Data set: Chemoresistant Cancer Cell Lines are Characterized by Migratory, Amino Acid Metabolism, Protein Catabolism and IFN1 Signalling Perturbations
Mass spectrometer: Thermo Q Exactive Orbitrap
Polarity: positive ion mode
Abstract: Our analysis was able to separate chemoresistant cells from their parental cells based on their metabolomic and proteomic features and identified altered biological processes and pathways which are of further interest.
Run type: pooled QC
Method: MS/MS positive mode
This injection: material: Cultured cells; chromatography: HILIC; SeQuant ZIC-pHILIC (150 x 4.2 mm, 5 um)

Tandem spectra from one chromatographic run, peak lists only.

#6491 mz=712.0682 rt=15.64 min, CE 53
1) [285.047,999]
2) [283.050,523]
3) [338.050,446]
4) [287.044,437]
5) [177.043,351]
6) [179.041,326]
7) [340.047,268]
8) [336.052,154]
9) [71.037,127]
10) [88.064,93]

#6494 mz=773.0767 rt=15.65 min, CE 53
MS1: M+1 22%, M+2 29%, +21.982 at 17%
1) [148.004,999]
2) [398.033,439]
3) [523.047,314]
4) [273.019,202]
5) [184.074,58]
6) [524.048,40]

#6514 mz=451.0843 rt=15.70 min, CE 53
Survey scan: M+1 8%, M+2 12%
1) [126.022,999]
2) [251.037,453]
3) [76.039,55]
4) [201.054,45]
5) [108.012,45]

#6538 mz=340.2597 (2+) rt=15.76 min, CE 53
1) [100.112,999]
2) [340.259,826]
3) [276.728,739]
4) [210.149,531]
5) [343.307,464]
6) [227.175,370]
7) [182.154,316]
8) [277.229,300]
9) [213.178,273]
10) [452.360,248]

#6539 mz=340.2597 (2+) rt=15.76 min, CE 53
1) [100.112,999]
2) [340.259,839]
3) [276.728,804]
4) [210.149,558]
5) [343.306,461]
6) [227.175,371]
7) [182.154,340]
8) [277.229,275]
9) [213.178,256]
10) [209.165,249]

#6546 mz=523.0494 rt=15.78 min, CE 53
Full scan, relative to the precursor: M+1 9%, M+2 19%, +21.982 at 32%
1) [148.004,999]
2) [273.019,367]
3) [92.056,219]
4) [169.986,146]
5) [92.062,89]
6) [398.031,69]
7) [72.081,44]
8) [113.059,44]
9) [343.909,42]
10) [426.828,42]

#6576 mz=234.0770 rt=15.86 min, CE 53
1) [210.899,999]
2) [187.883,840]
3) [62.929,782]
4) [169.872,73]
5) [192.888,65]
6) [234.077,57]
7) [144.993,35]
8) [211.902,34]

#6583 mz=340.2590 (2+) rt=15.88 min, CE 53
1) [100.112,999]
2) [340.259,787]
3) [276.728,763]
4) [210.149,574]
5) [343.307,464]
6) [277.229,331]
7) [227.175,329]
8) [182.154,305]
9) [452.359,270]
10) [213.178,263]

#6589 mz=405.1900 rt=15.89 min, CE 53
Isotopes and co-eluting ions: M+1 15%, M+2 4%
1) [212.095,999]
2) [213.099,88]
3) [58.065,69]
4) [156.077,38]
5) [72.081,36]

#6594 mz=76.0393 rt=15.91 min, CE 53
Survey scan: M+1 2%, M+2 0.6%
1) [76.039,999]
2) [58.065,63]
3) [57.290,32]

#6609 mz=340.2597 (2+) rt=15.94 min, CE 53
1) [100.112,999]
2) [276.728,540]
3) [340.259,539]
4) [210.149,513]
5) [277.229,469]
6) [343.306,389]
7) [182.154,314]
8) [227.175,308]
9) [209.165,220]
10) [83.086,218]

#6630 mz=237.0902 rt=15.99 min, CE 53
1) [212.897,999]
2) [189.881,809]
3) [64.927,690]
4) [62.929,412]
5) [214.895,354]
6) [191.879,283]
7) [171.870,76]
8) [194.886,66]
9) [213.900,52]

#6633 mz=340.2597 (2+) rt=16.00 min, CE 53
1) [100.112,999]
2) [340.260,829]
3) [276.728,776]
4) [210.149,547]
5) [343.307,460]
6) [227.175,366]
7) [182.154,316]
8) [213.178,270]
9) [209.165,237]
10) [277.229,230]

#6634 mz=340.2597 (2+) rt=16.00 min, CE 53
1) [100.112,999]
2) [340.259,924]
3) [276.728,879]
4) [210.149,558]
5) [343.307,445]
6) [227.175,374]
7) [277.230,311]
8) [182.154,305]
9) [213.178,290]
10) [452.359,251]

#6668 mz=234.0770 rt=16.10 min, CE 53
1) [210.899,999]
2) [187.883,849]
3) [62.929,842]
4) [169.872,69]
5) [192.888,59]
6) [211.902,39]
7) [151.862,32]

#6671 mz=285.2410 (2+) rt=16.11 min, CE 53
1) [285.241,999]
2) [100.112,524]
3) [212.095,150]
4) [343.306,147]
5) [55.054,124]
6) [209.166,102]
7) [213.178,101]
8) [59.060,84]
9) [249.185,83]
10) [161.096,64]

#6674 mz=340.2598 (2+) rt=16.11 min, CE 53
1) [100.112,999]
2) [340.259,818]
3) [276.728,783]
4) [210.149,520]
5) [343.307,440]
6) [227.175,340]
7) [277.229,319]
8) [182.154,298]
9) [213.178,261]
10) [209.165,256]

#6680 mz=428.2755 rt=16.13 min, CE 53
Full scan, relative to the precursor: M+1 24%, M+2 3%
1) [136.062,999]
2) [348.070,64]
3) [193.134,53]
4) [298.052,50]
5) [313.175,43]
6) [119.035,38]
7) [137.066,35]
8) [97.028,32]
9) [137.046,30]

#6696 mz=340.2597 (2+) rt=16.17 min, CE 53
1) [100.112,999]
2) [276.728,541]
3) [340.259,497]
4) [210.149,497]
5) [277.229,493]
6) [343.307,368]
7) [182.154,286]
8) [227.175,271]
9) [213.178,232]
10) [209.165,224]

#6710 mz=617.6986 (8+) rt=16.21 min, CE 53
1) [689.936,999]
2) [690.060,885]
3) [569.255,879]
4) [600.405,729]
5) [657.190,722]
6) [689.794,670]
7) [657.358,663]
8) [788.619,652]
9) [707.044,639]
10) [774.021,622]

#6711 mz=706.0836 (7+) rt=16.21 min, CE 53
1) [706.085,999]
2) [788.227,350]
3) [788.427,296]
4) [703.367,226]
5) [788.632,208]
6) [774.211,133]
7) [886.364,131]
8) [811.242,129]
9) [2256.996,121]
10) [788.823,119]

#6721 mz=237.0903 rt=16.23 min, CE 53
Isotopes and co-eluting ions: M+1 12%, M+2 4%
1) [212.897,999]
2) [189.881,844]
3) [64.927,630]
4) [62.929,402]
5) [214.895,366]
6) [191.879,287]
7) [171.870,69]
8) [194.886,68]
9) [213.900,46]

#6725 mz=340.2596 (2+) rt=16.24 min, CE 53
1) [100.112,999]
2) [340.259,998]
3) [276.728,884]
4) [210.149,621]
5) [343.307,455]
6) [227.175,387]
7) [182.154,352]
8) [277.229,308]
9) [452.360,294]
10) [213.178,279]

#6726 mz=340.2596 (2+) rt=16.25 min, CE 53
1) [100.112,999]
2) [340.259,900]
3) [276.728,875]
4) [210.149,562]
5) [343.307,472]
6) [277.230,343]
7) [227.175,342]
8) [182.154,321]
9) [452.359,280]
10) [213.178,266]

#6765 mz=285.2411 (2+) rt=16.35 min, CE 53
1) [285.241,999]
2) [100.112,481]
3) [343.306,148]
4) [122.027,129]
5) [212.095,122]
6) [249.185,106]
7) [55.054,104]
8) [213.178,95]
9) [83.086,81]
10) [146.027,78]

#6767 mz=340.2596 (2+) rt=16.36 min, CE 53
1) [100.112,999]
2) [340.259,776]
3) [276.728,769]
4) [210.149,576]
5) [343.306,482]
6) [182.154,336]
7) [227.175,319]
8) [277.229,286]
9) [452.359,265]
10) [209.165,221]

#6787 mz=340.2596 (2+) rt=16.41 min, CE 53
1) [100.112,999]
2) [276.728,640]
3) [340.259,617]
4) [210.149,569]
5) [277.229,535]
6) [343.306,440]
7) [182.154,330]
8) [227.175,308]
9) [209.165,235]
10) [452.360,227]

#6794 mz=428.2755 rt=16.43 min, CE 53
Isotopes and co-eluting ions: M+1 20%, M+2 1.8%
1) [136.062,999]
2) [92.058,126]
3) [193.134,112]
4) [348.070,77]
5) [313.176,62]
6) [298.052,49]
7) [119.035,42]
8) [177.034,40]
9) [97.029,38]
10) [130.051,37]

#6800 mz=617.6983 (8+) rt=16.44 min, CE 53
1) [690.221,999]
2) [689.791,964]
3) [657.187,893]
4) [569.254,814]
5) [706.882,793]
6) [689.935,714]
7) [707.050,689]
8) [600.406,679]
9) [690.077,633]
10) [788.430,630]

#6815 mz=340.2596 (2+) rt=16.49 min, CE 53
1) [100.112,999]
2) [340.259,894]
3) [276.728,758]
4) [210.149,522]
5) [343.306,433]
6) [227.175,331]
7) [182.154,277]
8) [213.178,274]
9) [277.229,246]
10) [452.359,243]

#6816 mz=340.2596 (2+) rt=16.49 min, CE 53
1) [100.112,999]
2) [340.259,902]
3) [276.728,810]
4) [210.149,538]
5) [343.306,472]
6) [227.175,360]
7) [182.154,332]
8) [277.229,308]
9) [213.178,301]
10) [452.359,243]

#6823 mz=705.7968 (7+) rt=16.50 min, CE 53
1) [705.800,999]
2) [788.420,368]
3) [788.229,363]
4) [788.626,313]
5) [4263.800,286]
6) [3486.445,285]
7) [774.425,283]
8) [4086.875,282]
9) [774.218,277]
10) [703.503,273]

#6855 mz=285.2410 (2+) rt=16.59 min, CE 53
1) [285.241,999]
2) [100.112,572]
3) [212.095,196]
4) [343.308,148]
5) [55.054,132]
6) [122.027,93]
7) [209.165,91]
8) [213.178,88]
9) [100.022,81]
10) [161.096,78]

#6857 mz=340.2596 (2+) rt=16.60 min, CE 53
1) [100.112,999]
2) [340.259,703]
3) [276.728,660]
4) [210.149,557]
5) [343.307,424]
6) [277.229,314]
7) [227.175,312]
8) [213.178,306]
9) [452.359,280]
10) [182.154,276]

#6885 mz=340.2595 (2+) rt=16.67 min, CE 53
1) [100.112,999]
2) [276.728,595]
3) [340.259,514]
4) [210.149,511]
5) [277.229,472]
6) [343.307,392]
7) [227.175,307]
8) [182.154,303]
9) [452.359,227]
10) [209.165,218]

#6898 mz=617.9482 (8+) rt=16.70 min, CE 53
1) [689.936,999]
2) [690.221,822]
3) [675.874,789]
4) [689.794,788]
5) [600.403,784]
6) [569.257,634]
7) [599.402,631]
8) [707.049,628]
9) [657.022,618]
10) [676.035,596]

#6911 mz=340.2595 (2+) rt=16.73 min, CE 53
1) [100.112,999]
2) [340.259,818]
3) [276.728,672]
4) [210.149,503]
5) [343.306,417]
6) [227.175,354]
7) [182.154,336]
8) [213.178,322]
9) [277.229,257]
10) [209.165,250]

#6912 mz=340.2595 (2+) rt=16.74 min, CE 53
1) [100.112,999]
2) [340.259,834]
3) [276.728,793]
4) [210.149,523]
5) [343.306,469]
6) [277.229,332]
7) [227.175,324]
8) [182.154,311]
9) [213.178,304]
10) [452.360,253]

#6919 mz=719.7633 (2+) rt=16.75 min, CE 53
1) [138.055,999]
2) [366.139,431]
3) [168.065,403]
4) [204.087,372]
5) [126.055,192]
6) [186.076,103]
7) [139.058,74]
8) [144.066,62]
9) [367.142,50]
10) [205.090,38]

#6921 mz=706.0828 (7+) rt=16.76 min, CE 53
1) [706.084,999]
2) [788.223,347]
3) [696.223,297]
4) [3517.326,269]
5) [3775.184,232]
6) [3381.620,231]
7) [2316.180,215]
8) [2125.580,182]
9) [703.668,181]
10) [1115.863,180]

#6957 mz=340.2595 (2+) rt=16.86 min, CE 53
1) [100.112,999]
2) [340.259,876]
3) [276.728,871]
4) [210.149,611]
5) [343.307,470]
6) [277.229,375]
7) [227.175,358]
8) [182.154,343]
9) [213.178,303]
10) [452.360,282]

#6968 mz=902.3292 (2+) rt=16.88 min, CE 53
1) [138.055,999]
2) [366.139,845]
3) [204.087,396]
4) [168.066,376]
5) [126.055,161]
6) [186.076,124]
7) [367.143,123]
8) [528.196,56]
9) [139.058,55]
10) [144.065,49]

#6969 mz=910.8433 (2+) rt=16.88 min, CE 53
1) [138.055,999]
2) [366.139,982]
3) [204.087,409]
4) [168.065,381]
5) [126.055,159]
6) [186.076,128]
7) [367.143,93]
8) [139.058,67]
9) [144.065,48]
10) [528.192,47]

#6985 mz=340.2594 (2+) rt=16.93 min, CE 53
1) [100.112,999]
2) [276.728,550]
3) [210.149,519]
4) [340.259,484]
5) [277.229,476]
6) [343.306,383]
7) [227.175,293]
8) [182.154,279]
9) [209.165,227]
10) [452.359,206]

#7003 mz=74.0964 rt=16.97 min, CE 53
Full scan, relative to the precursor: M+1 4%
1) [74.096,999]

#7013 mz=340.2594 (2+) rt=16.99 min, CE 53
1) [100.112,999]
2) [340.259,899]
3) [276.728,895]
4) [210.149,564]
5) [343.306,468]
6) [227.175,360]
7) [182.154,326]
8) [277.230,316]
9) [213.178,295]
10) [452.360,289]

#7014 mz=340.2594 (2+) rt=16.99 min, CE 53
1) [100.112,999]
2) [340.259,734]
3) [276.728,705]
4) [210.149,508]
5) [343.306,413]
6) [182.154,329]
7) [227.175,315]
8) [277.229,305]
9) [213.178,258]
10) [452.359,243]

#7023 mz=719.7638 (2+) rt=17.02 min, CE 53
1) [138.055,999]
2) [366.139,529]
3) [204.087,446]
4) [168.065,416]
5) [126.055,200]
6) [186.076,125]
7) [367.143,78]
8) [139.059,75]
9) [144.065,55]
10) [205.090,42]

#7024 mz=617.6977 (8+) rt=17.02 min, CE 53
1) [569.256,999]
2) [600.402,876]
3) [657.352,838]
4) [657.192,827]
5) [690.075,771]
6) [707.212,702]
7) [788.219,679]
8) [676.202,658]
9) [689.791,601]
10) [657.027,572]

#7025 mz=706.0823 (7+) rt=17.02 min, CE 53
1) [706.083,999]
2) [774.215,139]
3) [788.424,130]
4) [774.007,103]
5) [887.375,92]
6) [2151.453,83]
7) [3519.698,82]
8) [848.459,79]
9) [569.253,78]
10) [774.418,77]

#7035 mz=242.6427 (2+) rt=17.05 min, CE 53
1) [242.642,999]
2) [84.081,608]
3) [88.039,531]
4) [58.065,472]
5) [185.129,297]
6) [240.170,294]
7) [153.612,239]
8) [134.045,223]
9) [306.217,207]
10) [369.249,172]

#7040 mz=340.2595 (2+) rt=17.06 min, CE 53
1) [100.112,999]
2) [276.728,804]
3) [340.259,775]
4) [210.149,556]
5) [343.306,459]
6) [227.175,372]
7) [182.154,327]
8) [277.229,327]
9) [213.178,290]
10) [452.359,251]

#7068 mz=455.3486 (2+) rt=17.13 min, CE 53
1) [455.349,999]
2) [100.112,902]
3) [436.336,621]
4) [209.165,485]
5) [210.149,452]
6) [210.168,421]
7) [211.152,420]
8) [101.116,286]
9) [337.231,198]
10) [327.283,159]

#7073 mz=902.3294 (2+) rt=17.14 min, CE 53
1) [138.055,999]
2) [366.139,839]
3) [204.087,388]
4) [168.066,367]
5) [126.055,152]
6) [186.076,125]
7) [367.143,116]
8) [139.059,66]
9) [528.196,54]
10) [144.066,45]

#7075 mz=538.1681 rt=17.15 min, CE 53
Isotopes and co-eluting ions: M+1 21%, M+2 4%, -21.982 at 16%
1) [234.077,999]
2) [144.993,245]
3) [235.080,72]
4) [112.073,51]
5) [138.055,31]
6) [186.020,31]

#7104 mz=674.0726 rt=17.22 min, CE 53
1) [369.005,999]
2) [233.993,899]
3) [62.929,898]
4) [322.996,624]
5) [231.043,609]
6) [277.012,471]
7) [266.976,389]
8) [288.065,368]
9) [355.007,362]
10) [91.956,347]

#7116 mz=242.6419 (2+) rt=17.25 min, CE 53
1) [242.642,999]
2) [84.081,610]
3) [203.053,544]
4) [88.039,535]
5) [58.065,470]
6) [185.128,284]
7) [240.171,261]
8) [134.045,226]
9) [153.612,187]
10) [306.217,185]

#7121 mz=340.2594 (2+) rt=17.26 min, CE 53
1) [100.112,999]
2) [340.259,818]
3) [276.728,760]
4) [210.149,519]
5) [343.307,444]
6) [227.175,322]
7) [182.154,319]
8) [452.359,288]
9) [213.178,254]
10) [277.229,249]

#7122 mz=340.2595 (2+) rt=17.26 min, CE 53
1) [100.112,999]
2) [340.259,853]
3) [276.728,726]
4) [210.149,561]
5) [343.307,432]
6) [227.175,340]
7) [182.154,326]
8) [452.359,295]
9) [213.178,281]
10) [277.229,253]

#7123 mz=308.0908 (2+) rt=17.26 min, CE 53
1) [84.044,999]
2) [76.022,815]
3) [179.048,724]
4) [130.050,600]
5) [162.022,411]
6) [58.995,341]
7) [308.091,326]
8) [233.059,194]
9) [76.039,140]
10) [355.074,120]

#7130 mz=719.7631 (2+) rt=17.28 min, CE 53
1) [138.055,999]
2) [204.087,456]
3) [366.139,436]
4) [168.065,365]
5) [126.055,208]
6) [186.076,129]
7) [367.142,72]
8) [139.058,65]
9) [144.066,55]
10) [222.097,41]

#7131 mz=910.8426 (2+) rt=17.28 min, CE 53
1) [138.055,999]
2) [366.139,994]
3) [204.087,441]
4) [168.066,420]
5) [126.055,144]
6) [367.142,144]
7) [186.076,125]
8) [528.194,74]
9) [139.059,72]
10) [144.065,47]

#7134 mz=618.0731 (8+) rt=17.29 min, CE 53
1) [689.935,999]
2) [569.255,845]
3) [706.879,693]
4) [657.024,663]
5) [689.652,657]
6) [645.349,642]
7) [676.201,606]
8) [676.038,605]
9) [656.855,586]
10) [657.194,529]

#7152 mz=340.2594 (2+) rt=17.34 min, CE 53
1) [100.112,999]
2) [340.259,751]
3) [276.728,730]
4) [210.149,600]
5) [343.306,417]
6) [227.175,374]
7) [182.154,347]
8) [277.229,342]
9) [213.178,288]
10) [452.359,247]

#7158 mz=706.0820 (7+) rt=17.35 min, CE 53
1) [706.085,999]
2) [788.630,189]
3) [788.221,144]
4) [774.018,130]
5) [704.083,122]
6) [4176.389,107]
7) [699.058,96]
8) [703.656,95]
9) [703.354,90]
10) [788.435,90]

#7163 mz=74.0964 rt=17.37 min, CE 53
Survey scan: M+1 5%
1) [74.096,999]

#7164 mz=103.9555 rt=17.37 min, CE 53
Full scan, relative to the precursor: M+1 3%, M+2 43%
1) [62.929,999]
2) [60.081,130]
3) [58.065,89]
4) [86.060,33]

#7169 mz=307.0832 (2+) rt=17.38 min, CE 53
1) [84.044,999]
2) [76.022,647]
3) [130.050,639]
4) [179.048,554]
5) [162.022,326]
6) [58.995,277]
7) [233.059,160]
8) [76.039,151]
9) [231.043,134]
10) [177.033,121]

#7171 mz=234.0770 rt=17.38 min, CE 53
1) [210.899,999]
2) [187.883,832]
3) [62.929,771]
4) [169.872,71]
5) [192.888,66]
6) [211.902,34]
7) [151.861,31]

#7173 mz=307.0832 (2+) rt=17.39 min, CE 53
1) [84.044,999]
2) [76.022,731]
3) [179.048,679]
4) [130.050,625]
5) [162.022,356]
6) [58.995,312]
7) [233.059,178]
8) [231.043,139]
9) [76.039,131]
10) [177.033,112]

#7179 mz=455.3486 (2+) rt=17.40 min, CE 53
1) [100.112,999]
2) [455.349,992]
3) [436.336,644]
4) [209.165,532]
5) [210.149,492]
6) [211.152,488]
7) [210.168,435]
8) [101.116,345]
9) [337.231,229]
10) [327.283,189]

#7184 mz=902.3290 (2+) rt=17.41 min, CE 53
1) [138.055,999]
2) [366.139,882]
3) [204.087,418]
4) [168.066,358]
5) [186.076,141]
6) [126.055,128]
7) [367.142,122]
8) [528.193,56]
9) [139.058,48]
10) [144.065,33]

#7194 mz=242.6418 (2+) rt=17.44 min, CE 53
1) [242.642,999]
2) [84.081,570]
3) [88.039,500]
4) [203.053,415]
5) [58.065,414]
6) [128.071,252]
7) [185.129,232]
8) [240.170,220]
9) [134.045,210]
10) [306.217,174]

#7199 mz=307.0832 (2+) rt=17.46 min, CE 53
1) [84.044,999]
2) [76.022,820]
3) [179.048,762]
4) [130.050,553]
5) [162.022,437]
6) [58.995,349]
7) [233.059,213]
8) [76.039,154]
9) [177.033,117]
10) [116.017,117]

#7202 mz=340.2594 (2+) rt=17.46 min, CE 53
1) [100.112,999]
2) [276.728,548]
3) [277.229,500]
4) [210.149,490]
5) [340.259,476]
6) [343.306,390]
7) [182.154,328]
8) [227.175,314]
9) [213.178,226]
10) [209.165,217]

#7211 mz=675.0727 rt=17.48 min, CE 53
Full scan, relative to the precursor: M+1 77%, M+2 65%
1) [62.929,999]
2) [369.005,907]
3) [233.993,867]
4) [322.997,723]
5) [231.043,718]
6) [371.003,508]
7) [277.012,505]
8) [288.065,467]
9) [266.976,450]
10) [91.956,361]

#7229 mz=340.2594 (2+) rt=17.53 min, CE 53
1) [100.112,999]
2) [340.259,826]
3) [276.728,779]
4) [210.149,542]
5) [343.306,487]
6) [227.175,372]
7) [182.154,322]
8) [277.229,316]
9) [213.178,294]
10) [452.359,259]

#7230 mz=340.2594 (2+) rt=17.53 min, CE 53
1) [100.112,999]
2) [340.259,804]
3) [276.728,740]
4) [210.149,508]
5) [343.306,408]
6) [182.154,314]
7) [227.175,304]
8) [277.229,284]
9) [209.165,243]
10) [452.359,242]

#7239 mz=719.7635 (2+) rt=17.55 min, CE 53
1) [138.055,999]
2) [366.139,472]
3) [204.087,464]
4) [168.066,388]
5) [126.055,200]
6) [186.076,128]
7) [139.058,88]
8) [367.142,64]
9) [144.065,48]
10) [169.069,40]

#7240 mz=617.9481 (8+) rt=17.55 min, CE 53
1) [600.404,999]
2) [689.934,987]
3) [706.879,945]
4) [676.208,886]
5) [599.400,832]
6) [569.260,822]
7) [690.075,819]
8) [764.570,764]
9) [675.870,719]
10) [764.063,660]

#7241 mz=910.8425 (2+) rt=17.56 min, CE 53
1) [138.055,999]
2) [366.139,980]
3) [204.087,401]
4) [168.065,372]
5) [367.143,159]
6) [186.076,137]
7) [126.055,122]
8) [139.058,67]
9) [528.195,53]
10) [144.065,46]

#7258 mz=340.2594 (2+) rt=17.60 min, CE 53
1) [100.112,999]
2) [276.728,888]
3) [340.259,833]
4) [210.149,612]
5) [343.306,460]
6) [277.229,378]
7) [227.175,377]
8) [182.154,315]
9) [213.178,302]
10) [452.359,277]

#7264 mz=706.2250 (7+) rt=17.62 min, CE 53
1) [706.227,999]
2) [788.426,235]
3) [774.016,147]
4) [3810.028,145]
5) [886.367,138]
6) [774.427,135]
7) [3129.778,124]
8) [1999.900,118]
9) [788.219,118]
10) [788.625,113]

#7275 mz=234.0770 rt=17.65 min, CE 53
1) [210.899,999]
2) [187.883,755]
3) [62.929,714]
4) [169.872,71]
5) [192.887,69]
6) [211.902,36]

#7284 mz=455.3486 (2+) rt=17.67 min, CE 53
1) [455.349,999]
2) [100.112,948]
3) [436.336,657]
4) [210.149,515]
5) [210.168,483]
6) [209.165,480]
7) [211.152,434]
8) [101.116,304]
9) [337.231,217]
10) [137.071,197]

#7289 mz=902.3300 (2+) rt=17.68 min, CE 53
1) [138.055,999]
2) [366.139,887]
3) [204.087,417]
4) [168.065,391]
5) [126.055,127]
6) [186.076,121]
7) [367.141,104]
8) [139.058,80]
9) [144.065,67]
10) [528.192,60]

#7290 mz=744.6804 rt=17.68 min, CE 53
1) [729.068,999]
2) [684.042,198]
3) [683.926,123]
4) [684.151,101]
5) [637.415,93]
6) [446.927,69]

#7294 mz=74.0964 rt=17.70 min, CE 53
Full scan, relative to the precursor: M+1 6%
1) [74.096,999]
2) [58.065,7]

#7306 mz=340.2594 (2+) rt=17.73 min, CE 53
1) [100.112,999]
2) [276.728,643]
3) [210.149,586]
4) [340.259,563]
5) [277.229,561]
6) [343.306,438]
7) [182.154,319]
8) [227.175,314]
9) [209.165,224]
10) [452.359,220]

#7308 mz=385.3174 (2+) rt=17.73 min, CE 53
1) [679.510,999]
2) [340.259,817]
3) [100.112,604]
4) [210.149,486]
5) [680.513,431]
6) [55.054,397]
7) [209.165,346]
8) [340.760,271]
9) [83.085,168]
10) [343.306,152]

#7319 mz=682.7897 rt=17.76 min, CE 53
1) [663.508,999]
2) [437.336,311]
3) [453.365,265]
4) [436.336,213]
5) [664.509,213]
6) [454.368,195]
7) [602.351,183]
8) [645.496,125]
9) [453.229,113]
10) [413.145,112]

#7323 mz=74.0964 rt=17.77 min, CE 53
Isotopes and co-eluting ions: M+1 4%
1) [74.096,999]

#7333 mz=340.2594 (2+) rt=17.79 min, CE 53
1) [100.112,999]
2) [340.259,904]
3) [276.728,820]
4) [210.149,552]
5) [343.306,460]
6) [277.229,329]
7) [227.175,326]
8) [182.154,302]
9) [213.178,253]
10) [452.360,249]

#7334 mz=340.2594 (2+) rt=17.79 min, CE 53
1) [100.112,999]
2) [340.259,792]
3) [276.728,790]
4) [210.149,557]
5) [343.306,443]
6) [182.154,297]
7) [227.175,297]
8) [277.229,276]
9) [213.178,267]
10) [452.359,253]

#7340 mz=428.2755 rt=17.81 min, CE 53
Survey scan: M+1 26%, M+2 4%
1) [136.062,999]
2) [92.058,366]
3) [193.133,294]
4) [313.175,227]
5) [348.071,81]
6) [65.031,79]
7) [194.144,74]

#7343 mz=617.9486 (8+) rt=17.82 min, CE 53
1) [690.078,999]
2) [689.936,903]
3) [569.255,819]
4) [600.408,739]
5) [707.213,622]
6) [764.404,567]
7) [689.796,545]
8) [676.036,535]
9) [675.871,513]
10) [687.362,486]

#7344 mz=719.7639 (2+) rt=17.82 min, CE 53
1) [138.055,999]
2) [204.087,405]
3) [366.139,376]
4) [168.066,363]
5) [126.055,216]
6) [186.076,122]
7) [367.143,63]
8) [212.094,57]
9) [144.067,56]
10) [120.889,49]

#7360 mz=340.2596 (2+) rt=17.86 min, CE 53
1) [100.112,999]
2) [276.728,886]
3) [340.259,804]
4) [210.149,522]
5) [343.306,418]
6) [277.229,344]
7) [227.175,341]
8) [182.154,280]
9) [209.165,237]
10) [452.359,228]

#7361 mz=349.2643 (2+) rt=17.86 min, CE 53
1) [100.112,999]
2) [340.259,759]
3) [276.728,703]
4) [343.307,528]
5) [210.149,479]
6) [148.060,416]
7) [55.054,414]
8) [349.265,372]
9) [213.178,346]
10) [137.071,291]

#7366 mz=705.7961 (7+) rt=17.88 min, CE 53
1) [788.227,999]
2) [705.800,900]
3) [788.625,588]
4) [788.419,528]
5) [886.368,524]
6) [4086.351,409]
7) [3826.473,402]
8) [811.248,398]
9) [2847.999,379]
10) [3372.951,315]
